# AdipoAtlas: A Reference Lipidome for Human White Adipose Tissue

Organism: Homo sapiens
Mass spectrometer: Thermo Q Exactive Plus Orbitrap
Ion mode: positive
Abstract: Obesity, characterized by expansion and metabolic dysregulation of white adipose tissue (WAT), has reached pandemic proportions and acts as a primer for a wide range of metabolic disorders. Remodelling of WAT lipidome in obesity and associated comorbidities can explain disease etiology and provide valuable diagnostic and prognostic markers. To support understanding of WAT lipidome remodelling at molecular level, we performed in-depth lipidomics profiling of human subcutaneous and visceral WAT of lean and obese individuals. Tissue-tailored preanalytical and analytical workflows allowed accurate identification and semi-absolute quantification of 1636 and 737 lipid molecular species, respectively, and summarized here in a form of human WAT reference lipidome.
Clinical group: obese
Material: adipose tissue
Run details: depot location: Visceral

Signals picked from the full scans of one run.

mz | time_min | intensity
144.982 | 18.27 | 6.1e6
876.569 | 18.27 | 3.1e6
184.073 | 18.27 | 3.0e6
787.642 | 18.27 | 8.7e5
778.575 | 18.27 | 7.3e5
810.086 | 18.27 | 6.4e5
752.558 | 18.28 | 4.3e6
159.011 | 18.29 | 2.0e6
810.585 | 18.31 | 1.1e6
755.603 | 18.31 | 7.9e5
214.084 | 18.32 | 1.4e6
144.982 | 18.33 | 6.0e6
733.621 | 18.35 | 4.6e6
777.562 | 18.35 | 1.5e6
579.438 | 18.35 | 9.8e5
164.013 | 18.35 | 9.3e5
766.535 | 18.35 | 9.0e5
714.542 | 18.35 | 6.4e5
100.076 | 18.36 | 6.4e6
541.483 | 18.36 | 1.3e6
144.982 | 18.37 | 6.4e6
634.540 | 18.37 | 3.6e6
199.189 | 18.37 | 2.0e6
1130.958 | 18.37 | 8.2e5
776.558 | 18.38 | 2.9e6
141.000 | 18.39 | 5.2e6
524.540 | 18.39 | 2.0e6
639.495 | 18.39 | 1.7e6
100.076 | 18.39 | 6.4e6
285.242 | 18.39 | 4.6e6
605.454 | 18.39 | 3.7e6
551.494 | 18.39 | 3.5e6
796.618 | 18.39 | 1.9e6
214.084 | 18.39 | 1.4e6
657.467 | 18.39 | 6.6e5
1129.955 | 18.40 | 8.3e5
662.562 | 18.40 | 6.8e5
1155.971 | 18.41 | 1.6e6
1182.990 | 18.41 | 9.7e5
567.498 | 18.42 | 4.0e6
286.245 | 18.42 | 9.7e5
660.556 | 18.43 | 6.2e6
339.289 | 18.43 | 5.3e6
606.457 | 18.43 | 1.4e6
666.514 | 18.43 | 1.4e6
686.571 | 18.43 | 1.3e6
214.095 | 18.44 | 1.5e6
160.023 | 18.44 | 8.4e5
159.011 | 18.45 | 2.2e6
103.956 | 18.45 | 1.1e6
149.023 | 18.45 | 2.2e6
314.277 | 18.45 | 1.7e6
758.605 | 18.45 | 7.1e5
687.575 | 18.45 | 6.5e5
665.511 | 18.46 | 2.9e6
184.073 | 18.46 | 2.3e6
312.261 | 18.46 | 2.1e6
1181.987 | 18.46 | 1.4e6
747.598 | 18.46 | 1.3e6
797.652 | 18.46 | 1.2e6
821.624 | 18.46 | 7.3e5
100.076 | 18.47 | 6.4e6
146.980 | 18.49 | 3.1e6
837.620 | 18.50 | 1.1e6
550.556 | 18.51 | 6.3e6
772.611 | 18.51 | 1.4e6
820.621 | 18.51 | 1.3e6
745.619 | 18.51 | 4.9e6
834.598 | 18.51 | 4.7e6
572.538 | 18.51 | 9.2e5
793.591 | 18.51 | 9.0e5
767.602 | 18.51 | 8.8e5
740.556 | 18.53 | 3.4e6
816.587 | 18.54 | 1.6e6
141.000 | 18.56 | 5.5e6
232.120 | 18.56 | 9.8e5
144.982 | 18.57 | 6.4e6
118.065 | 18.57 | 2.4e6
102.092 | 18.58 | 3.3e6
796.583 | 18.58 | 1.3e6
324.207 | 18.58 | 8.6e5
817.591 | 18.58 | 7.9e5
215.089 | 18.59 | 1.8e6
214.084 | 18.59 | 1.5e6
679.431 | 18.61 | 8.6e5
770.569 | 18.62 | 1.5e6
577.510 | 18.63 | 2.2e6
1234.018 | 18.63 | 6.7e5
631.470 | 18.64 | 4.1e6
824.616 | 18.64 | 7.4e5
771.636 | 18.64 | 1.5e6
725.528 | 18.64 | 6.6e5
593.514 | 18.65 | 3.4e6
118.065 | 18.66 | 2.2e6
619.530 | 18.67 | 4.3e6
146.980 | 18.67 | 2.9e6
632.473 | 18.67 | 1.8e6
314.277 | 18.67 | 1.7e6
724.525 | 18.67 | 1.4e6
823.640 | 18.67 | 7.7e5
214.084 | 18.68 | 1.4e6
263.237 | 18.68 | 6.9e5
144.982 | 18.69 | 5.9e6
141.000 | 18.70 | 4.3e6
214.095 | 18.70 | 1.5e6
149.023 | 18.71 | 2.0e6
184.073 | 18.71 | 1.9e6
774.541 | 18.72 | 3.6e6
537.488 | 18.72 | 1.4e6
657.485 | 18.73 | 3.2e6
778.574 | 18.73 | 2.6e6
572.525 | 18.73 | 1.6e6
822.637 | 18.73 | 1.4e6
146.980 | 18.75 | 3.4e6
114.092 | 18.75 | 1.5e6
159.030 | 18.77 | 1.1e6
743.576 | 18.78 | 1.0e6
749.615 | 18.78 | 7.2e5
121.123 | 18.79 | 8.8e5
768.588 | 18.81 | 4.3e6
819.606 | 18.81 | 7.5e5
103.956 | 18.82 | 1.1e6
102.092 | 18.83 | 2.7e6
149.023 | 18.83 | 2.1e6
758.221 | 18.83 | 1.6e6
792.587 | 18.84 | 3.9e6
588.533 | 18.84 | 3.1e6
742.572 | 18.84 | 2.4e6
769.591 | 18.84 | 2.0e6
184.073 | 18.84 | 1.8e6
548.540 | 18.84 | 1.4e6
801.619 | 18.84 | 1.2e6
860.613 | 18.84 | 7.6e5
840.638 | 18.84 | 6.7e5
838.632 | 18.88 | 4.8e6
566.551 | 18.88 | 3.2e6
800.616 | 18.88 | 2.1e6
818.603 | 18.88 | 1.2e6
589.536 | 18.88 | 9.7e5
102.092 | 18.89 | 2.4e6
214.085 | 18.89 | 1.5e6
159.011 | 18.90 | 2.2e6
149.023 | 18.92 | 2.2e6
159.011 | 18.93 | 2.2e6
118.065 | 18.93 | 2.1e6
114.092 | 18.93 | 1.5e6
102.092 | 18.94 | 2.6e6
605.584 | 18.94 | 1.3e6
750.540 | 18.95 | 1.8e6
662.572 | 18.95 | 1.4e6
214.085 | 18.95 | 1.3e6
667.527 | 18.95 | 1.1e6
798.636 | 18.95 | 7.4e5
644.597 | 18.95 | 6.8e5
570.547 | 18.95 | 6.7e5
149.023 | 18.96 | 2.3e6
141.000 | 18.97 | 5.1e6
663.575 | 18.97 | 7.2e5
614.548 | 18.98 | 1.7e6
184.073 | 18.98 | 1.7e6
232.120 | 18.98 | 1.0e6
577.480 | 18.99 | 9.5e5
603.496 | 19.00 | 2.9e6
592.566 | 19.00 | 2.2e6
798.635 | 19.00 | 7.4e5
666.579 | 19.00 | 7.4e5
114.092 | 19.01 | 1.6e6
629.511 | 19.01 | 1.4e6
836.613 | 19.01 | 9.6e5
901.638 | 19.01 | 8.6e5
574.556 | 19.01 | 7.1e5
598.540 | 19.02 | 4.5e6
624.556 | 19.02 | 2.6e6
102.092 | 19.02 | 2.4e6
563.503 | 19.02 | 2.1e6
591.496 | 19.02 | 1.2e6
537.488 | 19.02 | 1.1e6
589.519 | 19.02 | 7.1e5
299.258 | 19.02 | 6.9e5
118.065 | 19.06 | 2.1e6
814.677 | 19.06 | 1.2e6
968.709 | 19.06 | 1.0e6
815.635 | 19.07 | 3.8e6
587.544 | 19.07 | 8.9e5
146.980 | 19.08 | 2.8e6
942.694 | 19.09 | 2.5e6
149.023 | 19.09 | 2.0e6
551.503 | 19.09 | 1.6e6
214.084 | 19.09 | 1.4e6
816.638 | 19.09 | 1.2e6
144.982 | 19.10 | 5.7e6
114.092 | 19.11 | 1.5e6
849.606 | 19.11 | 6.7e5
214.095 | 19.12 | 1.4e6
796.108 | 19.12 | 7.2e5
149.023 | 19.15 | 2.1e6
184.073 | 19.15 | 4.5e6
758.605 | 19.15 | 1.3e6
797.592 | 19.15 | 7.2e5
144.982 | 19.19 | 5.8e6
